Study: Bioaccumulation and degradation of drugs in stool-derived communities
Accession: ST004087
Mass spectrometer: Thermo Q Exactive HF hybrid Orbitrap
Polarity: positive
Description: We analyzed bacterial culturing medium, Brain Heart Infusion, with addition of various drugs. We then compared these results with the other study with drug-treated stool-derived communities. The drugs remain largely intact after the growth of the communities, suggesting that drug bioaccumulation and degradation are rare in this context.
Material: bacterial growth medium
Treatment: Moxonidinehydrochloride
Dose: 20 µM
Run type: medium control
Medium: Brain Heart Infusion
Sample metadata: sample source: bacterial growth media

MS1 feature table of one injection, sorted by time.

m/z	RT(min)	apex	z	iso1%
156.0655	1.22	4.5e5	-	-
95.0607	1.22	3.9e5	-	-
60.2727	1.22	3.6e5	-	-
111.0919	1.22	4.2e6	-	-
61.0197	1.22	4.1e6	-	-
486.1690	1.22	3.4e6	1	22
244.0922	1.22	3.0e6	-	-
483.1533	1.22	2.9e6	-	-
485.1510	1.22	2.4e6	-	-
118.0654	1.22	2.2e6	-	-
244.1469	1.22	2.0e6	-	-
263.1237	1.22	1.7e6	-	-
60.7702	1.22	1.6e6	-	-
139.1230	1.22	1.4e6	-	-
244.0543	1.22	1.4e6	-	-
60.7711	1.22	1.2e6	-	-
244.1040	1.22	7.0e5	-	-
229.0545	1.22	5.6e5	-	-
60.7685	1.22	5.2e5	-	-
69.0339	1.22	4.8e5	-	-
135.0672	1.22	3.7e5	-	-
293.1133	1.23	2.7e6	1	22
241.0282	1.23	1.6e6	-	-
376.0592	1.23	6.9e5	-	-
61.2696	1.23	6.3e5	-	-
573.2424	1.23	6.3e5	-	-
333.2018	1.23	5.1e5	-	-
69.0329	1.23	4.9e5	-	-
74.0969	1.24	2.7e6	-	-
299.1197	1.24	6.5e5	-	-
323.1115	1.24	4.8e5	-	-
79.0342	1.24	3.8e5	-	-
214.1339	1.24	7.8e5	-	-
222.0873	1.24	6.2e5	-	-
178.9459	1.24	5.4e5	-	-
182.0923	1.24	3.7e5	-	-
183.0917	1.24	3.6e5	-	-
211.1077	1.25	2.0e6	-	-
127.0391	1.25	1.6e6	-	-
314.0901	1.25	1.1e6	-	-
158.1176	1.25	8.8e5	-	-
295.1114	1.25	7.7e5	-	-
206.0559	1.25	6.9e5	-	-
231.0796	1.25	6.7e5	-	-
328.9154	1.25	3.7e5	-	-
120.0479	1.25	3.3e5	-	-
301.1296	1.26	4.5e6	1	19
111.0205	1.26	5.8e5	-	-
242.1512	1.27	1.8e6	-	-
227.1390	1.27	4.6e5	-	-
79.0350	1.27	3.8e5	-	-
260.1120	1.28	5.9e5	-	-
120.0810	1.29	2.1e6	-	-
239.1388	1.29	1.1e6	-	-
311.0739	1.29	8.6e5	-	-
150.0584	1.29	4.6e5	-	-
141.9834	1.29	3.6e5	-	-
91.0546	1.29	3.4e5	-	-
468.1777	1.29	3.4e5	-	-
79.0234	1.29	9.3e5	-	-
146.0812	1.29	4.6e5	-	-
79.0254	1.29	4.5e5	-	-
169.0584	1.30	2.1e6	-	-
242.0224	1.30	4.8e5	-	-
140.0529	1.30	4.3e5	-	-
166.0863	1.31	3.9e6	1	12
230.1023	1.31	2.1e6	-	-
231.1339	1.31	2.0e6	-	-
181.1335	1.31	1.9e6	-	-
446.1957	1.31	1.8e6	1	25
195.1129	1.31	1.2e6	-	-
441.2707	1.31	7.5e5	-	-
212.0916	1.31	6.8e5	-	-
227.0113	1.31	5.3e5	-	-
286.1760	1.31	5.0e5	-	-
233.1285	1.31	4.1e5	-	-
160.0969	1.31	3.9e5	-	-
228.0848	1.31	3.9e5	-	-
219.1127	1.31	3.9e5	-	-
259.1290	1.31	6.3e5	-	-
102.0553	1.31	4.3e5	-	-
167.0638	1.31	3.6e5	-	-
241.1547	1.32	2.3e6	1	15
223.1442	1.32	1.7e6	1	13
316.1868	1.32	1.4e6	-	-
216.1426	1.32	4.6e5	-	-
263.1061	1.32	4.4e5	-	-
168.0479	1.32	4.1e5	-	-
151.0965	1.32	3.6e5	-	-
344.0539	1.32	3.5e5	-	-
270.0948	1.32	3.3e5	-	-
159.0765	1.32	3.3e5	-	-
202.1066	1.33	3.8e5	-	-
205.0643	1.33	3.6e5	-	-
132.0656	1.33	1.1e6	-	-
218.9038	1.33	3.5e5	-	-
224.0919	1.34	6.5e5	-	-
364.1851	1.34	5.7e5	-	-
90.0553	1.35	1.6e6	-	-
159.0917	1.35	5.6e5	-	-
144.0656	1.35	5.4e5	-	-
253.1912	1.35	4.0e5	-	-
79.0091	1.35	3.7e5	-	-
251.1027	1.36	8.6e5	-	-
86.0968	1.36	2.9e6	1	7
184.1161	1.36	7.3e5	-	-
109.0763	1.37	3.3e6	-	-
201.1023	1.37	1.9e6	-	-
201.1234	1.37	1.7e6	-	-
171.0846	1.37	6.9e5	-	-
268.1450	1.37	3.7e5	-	-
223.1078	1.37	3.5e5	-	-
171.1492	1.38	9.5e5	-	-
125.1075	1.38	7.9e5	-	-
184.0969	1.38	6.6e5	-	-
136.0619	1.38	1.0e6	-	-
397.2448	1.38	9.5e5	1	25
180.0880	1.38	5.4e5	-	-
428.2589	1.39	1.5e6	-	-
449.2372	1.39	9.1e5	1	32
169.1336	1.39	7.3e5	-	-
249.0845	1.39	6.9e5	-	-
257.1134	1.39	6.1e5	-	-
338.1689	1.39	5.0e5	-	-
161.0922	1.40	2.9e6	1	7
322.0486	1.40	1.2e6	-	-
197.0922	1.40	1.2e6	1	21
172.0969	1.40	6.5e5	-	-
74.0969	1.40	2.7e6	-	-
190.1074	1.40	1.6e6	-	-
115.0868	1.40	7.3e5	-	-
143.0816	1.40	4.1e5	-	-
253.1123	1.40	3.9e5	-	-
363.0752	1.40	3.5e5	-	-
507.1175	1.41	5.9e5	-	-
255.1339	1.41	4.4e5	-	-
232.1190	1.41	3.5e5	-	-
316.1293	1.42	1.4e6	-	-
273.1598	1.42	4.2e5	-	-
453.2709	1.42	4.1e5	-	-
492.1179	1.43	9.2e5	1	26
193.1336	1.43	8.7e5	-	-
250.0589	1.43	6.7e5	-	-
222.0874	1.43	5.1e5	-	-
246.1125	1.44	1.4e6	-	-
196.0798	1.44	5.1e5	-	-
311.0738	1.44	4.2e5	-	-
84.0448	1.44	4.0e5	-	-
79.0092	1.44	3.2e5	-	-
212.0935	1.45	5.4e5	-	-
445.1808	1.45	4.9e5	-	-
254.1025	1.45	3.5e5	-	-
142.0976	1.45	8.2e5	-	-
128.0820	1.46	3.0e6	1	7
90.0553	1.46	1.3e6	-	-
125.0711	1.47	4.2e6	-	-
312.0278	1.47	9.6e5	1	19
299.0326	1.47	3.7e5	-	-
215.1025	1.47	1.7e6	1	11
435.2216	1.47	1.5e6	1	24
127.0616	1.47	9.6e5	-	-
110.0352	1.47	9.3e5	-	-
430.2668	1.47	5.8e5	1	29
338.3418	1.47	4.7e5	1	32
390.2023	1.47	4.2e5	-	-
159.0846	1.48	2.2e6	-	-
413.2396	1.48	2.1e6	1	22
200.0918	1.48	1.5e6	-	-
213.1002	1.48	7.4e5	-	-
263.1503	1.48	5.2e5	-	-
128.0455	1.48	4.0e5	-	-
417.1414	1.48	4.0e5	-	-
206.0458	1.49	2.1e6	-	-
128.0819	1.49	1.7e6	-	-
267.0775	1.49	1.1e6	-	-
395.1597	1.49	7.2e5	-	-
240.0841	1.49	5.6e5	-	-
218.1024	1.50	4.1e6	1	11
225.1598	1.50	1.1e6	-	-
307.1501	1.50	6.1e5	-	-
230.1399	1.50	4.8e5	-	-
244.1181	1.50	3.8e5	-	-
279.1592	1.50	3.6e5	-	-
228.1958	1.50	3.4e5	-	-
287.1754	1.50	3.2e5	-	-
127.0391	1.51	1.1e6	-	-
572.3079	1.51	8.3e5	1	37
222.0198	1.51	7.9e5	-	-
182.1289	1.51	3.3e5	-	-
177.1023	1.51	3.3e5	-	-
248.1025	1.51	1.2e6	1	15
186.0761	1.51	7.2e5	-	-
178.0975	1.52	1.4e6	1	10
218.0847	1.52	8.8e5	-	-
198.0874	1.52	7.5e5	-	-
312.1343	1.53	1.9e6	-	-
207.1240	1.53	7.2e5	-	-
202.1802	1.53	4.6e5	-	-
181.0608	1.54	1.2e6	-	-
142.1227	1.54	1.1e6	-	-
287.1635	1.54	6.3e5	-	-
104.1073	1.55	4.0e6	1	7
130.0864	1.55	3.4e6	1	8
267.1453	1.55	2.7e6	1	12
154.0863	1.55	2.6e6	-	-
84.0812	1.55	2.0e6	-	-
118.1228	1.55	1.6e6	-	-
181.0972	1.55	1.2e6	-	-
332.2003	1.55	8.2e5	1	22
150.0914	1.55	7.3e5	-	-
426.1903	1.55	6.3e5	-	-
71.0860	1.55	3.7e5	-	-
61.2732	1.55	3.6e5	-	-
120.0657	1.56	4.8e5	-	-
290.1532	1.56	3.6e5	-	-
328.9155	1.56	3.3e5	-	-
134.0965	1.56	4.7e5	-	-
558.2928	1.56	4.5e5	1	27
154.0499	1.56	3.7e5	-	-
61.0402	1.57	1.9e6	-	-
154.0975	1.57	1.6e6	-	-
230.0482	1.57	1.3e6	-	-
130.1227	1.57	8.0e5	-	-
305.1528	1.57	4.4e5	-	-
269.1609	1.57	3.2e5	-	-
366.1849	1.58	7.6e5	1	18
433.1751	1.58	3.4e5	-	-
191.0485	1.58	2.7e6	-	-
145.0761	1.58	1.3e6	-	-
121.0762	1.59	1.8e6	-	-
98.0968	1.59	1.4e6	-	-
101.1076	1.59	9.8e5	-	-
144.1020	1.59	9.6e5	-	-
248.1127	1.59	4.7e5	-	-
235.1077	1.59	3.8e5	-	-
273.1235	1.59	3.7e5	-	-
319.1184	1.60	4.4e6	1	10
148.0968	1.60	3.7e6	1	7
237.1598	1.60	1.8e6	1	17
380.1500	1.60	1.3e6	1	15
97.0763	1.60	1.2e6	-	-
138.0914	1.60	9.9e5	-	-
225.1234	1.60	7.9e5	-	-
361.1731	1.60	5.2e5	-	-
329.0052	1.60	5.1e5	-	-
224.9957	1.60	4.9e5	-	-
192.1495	1.60	3.8e5	-	-
195.1228	1.60	3.6e5	-	-
94.0655	1.60	4.5e6	1	7
141.1023	1.60	2.7e6	-	-
211.1077	1.60	1.9e6	-	-
136.0549	1.60	1.8e6	-	-
209.1285	1.60	8.9e5	-	-
259.1441	1.60	6.5e5	-	-
239.1754	1.60	5.9e5	-	-
88.0761	1.60	5.4e5	-	-
215.9954	1.61	4.5e5	-	-
135.6175	1.61	3.7e5	-	-
174.0762	1.61	3.2e5	-	-
84.0812	1.62	2.1e6	-	-
136.5077	1.62	4.8e5	-	-
118.0653	1.62	2.2e6	-	-
195.1493	1.62	1.3e6	1	19
315.1450	1.62	1.3e6	1	35
257.1283	1.62	8.3e5	-	-
417.0955	1.62	8.0e5	-	-
623.3402	1.62	7.9e5	1	47
235.9866	1.62	7.5e5	-	-
228.1343	1.62	6.5e5	-	-
185.0921	1.62	5.4e5	-	-
204.0867	1.62	5.3e5	-	-
345.2134	1.62	4.9e5	-	-
236.1645	1.62	4.7e5	-	-
383.1674	1.62	4.5e5	-	-
202.1439	1.62	3.5e5	-	-
60.0450	1.63	3.8e6	-	-
463.2412	1.63	2.5e6	1	21
140.0819	1.63	1.8e6	1	8
570.3134	1.63	1.4e6	1	23
212.1281	1.63	1.3e6	-	-
277.0132	1.63	1.0e6	-	-
374.1744	1.63	9.6e5	-	-
232.1445	1.63	8.2e5	-	-
271.1660	1.63	7.6e5	-	-
218.1540	1.63	4.8e5	-	-
315.1703	1.63	4.4e5	-	-
250.1286	1.63	4.4e5	-	-
146.0965	1.63	4.0e5	-	-
139.9633	1.63	3.9e5	-	-
331.2239	1.63	3.8e5	-	-
449.2755	1.63	3.5e5	-	-
79.0089	1.63	3.3e5	-	-
343.0588	1.64	8.8e5	-	-
360.2127	1.64	6.7e5	-	-
539.1797	1.64	5.9e5	-	-
439.2552	1.64	5.4e5	-	-
350.1690	1.64	3.7e5	-	-
592.2950	1.64	3.4e5	-	-
284.1605	1.64	8.5e5	-	-
384.0854	1.64	6.5e5	-	-
117.0660	1.64	4.3e5	-	-
293.1472	1.64	4.1e5	-	-
195.1129	1.65	1.8e6	-	-
379.1923	1.65	1.7e6	-	-
338.0797	1.65	1.4e6	-	-
165.1023	1.65	1.3e6	-	-
197.1284	1.65	1.3e6	-	-
227.1501	1.65	1.1e6	-	-
119.0353	1.65	9.1e5	-	-
364.2230	1.65	7.1e5	-	-
60.7828	1.65	7.1e5	-	-
155.1179	1.65	6.7e5	-	-
188.1644	1.65	4.8e5	-	-
60.7838	1.65	4.6e5	-	-
222.1125	1.66	4.1e6	1	14
354.1343	1.66	3.5e6	1	11
118.0653	1.66	2.6e6	-	-
169.0608	1.66	2.2e6	1	12
136.0897	1.66	1.6e6	-	-
507.2428	1.66	1.3e6	1	22
428.2142	1.66	1.2e6	1	20
220.0832	1.66	1.2e6	-	-
171.1127	1.66	8.9e5	-	-
340.1690	1.66	7.9e5	-	-
158.0925	1.66	7.5e5	-	-
136.0731	1.66	7.0e5	-	-
376.1865	1.66	6.8e5	-	-
103.0545	1.66	5.6e5	-	-
116.1072	1.66	5.1e5	-	-
244.1310	1.66	4.8e5	-	-
379.1064	1.66	4.4e5	-	-
415.1976	1.66	4.4e5	-	-
70.0656	1.66	4.3e5	-	-
538.3231	1.66	4.3e5	-	-
461.2062	1.66	3.2e5	-	-
265.1172	1.66	5.8e5	-	-
140.0705	1.66	5.7e5	-	-
99.0556	1.66	5.4e5	-	-
281.0332	1.66	5.1e5	-	-
287.0696	1.66	4.7e5	-	-
536.3079	1.66	4.7e5	-	-
482.1333	1.66	3.4e5	-	-
229.1182	1.67	2.2e6	1	13
258.1349	1.67	1.2e6	-	-
541.1231	1.67	7.7e5	-	-
285.1439	1.67	7.5e5	-	-
115.0868	1.67	6.9e5	-	-
457.2656	1.67	4.9e5	-	-
286.0120	1.67	3.3e5	-	-
111.0555	1.68	3.0e6	-	-
379.1724	1.68	2.8e6	1	21
97.0763	1.68	2.8e6	-	-
155.0815	1.68	2.5e6	1	9
241.0617	1.68	8.8e5	-	-
113.1075	1.68	8.1e5	-	-
221.0755	1.68	7.0e5	-	-
175.1190	1.68	5.0e5	-	-
189.1134	1.68	4.8e5	-	-
194.0812	1.68	4.6e5	-	-
187.0906	1.68	4.1e5	-	-
188.0917	1.68	3.7e5	-	-
159.0277	1.68	4.0e6	-	-
113.0348	1.68	2.0e6	-	-
128.0820	1.68	9.8e5	-	-
245.0766	1.68	8.5e5	-	-
267.1704	1.68	7.2e5	-	-
377.1001	1.68	4.9e5	-	-
253.1547	1.68	4.4e5	-	-
128.0707	1.68	4.3e5	-	-
302.1710	1.68	4.1e5	-	-
386.0279	1.68	3.9e5	-	-
381.0491	1.68	3.4e5	-	-
484.0761	1.68	3.2e5	-	-
273.0844	1.69	4.5e6	1	9
345.0016	1.69	1.1e6	-	-
295.0662	1.69	1.1e6	-	-
217.1183	1.69	9.1e5	-	-
216.1017	1.69	5.3e5	-	-
119.0162	1.69	5.0e5	-	-
355.1181	1.69	4.2e5	-	-
182.1037	1.69	3.2e5	-	-
111.0555	1.70	3.1e6	-	-
102.1029	1.70	2.5e6	-	-
213.1233	1.70	1.4e6	1	17
236.9705	1.70	1.3e6	-	-
107.0706	1.70	1.0e6	-	-
175.0016	1.70	9.2e5	-	-
225.1597	1.70	8.5e5	-	-
486.1765	1.70	7.9e5	-	-
277.9970	1.70	7.4e5	-	-
340.0226	1.70	5.6e5	-	-
257.1495	1.70	4.9e5	-	-
260.1855	1.70	4.1e5	-	-
211.0901	1.70	3.6e5	-	-
322.1258	1.70	3.5e5	-	-
184.1444	1.70	3.2e5	-	-
138.0429	1.70	2.8e6	-	-
170.0924	1.70	8.1e5	-	-
259.0791	1.70	7.6e5	-	-
230.1287	1.70	5.4e5	-	-
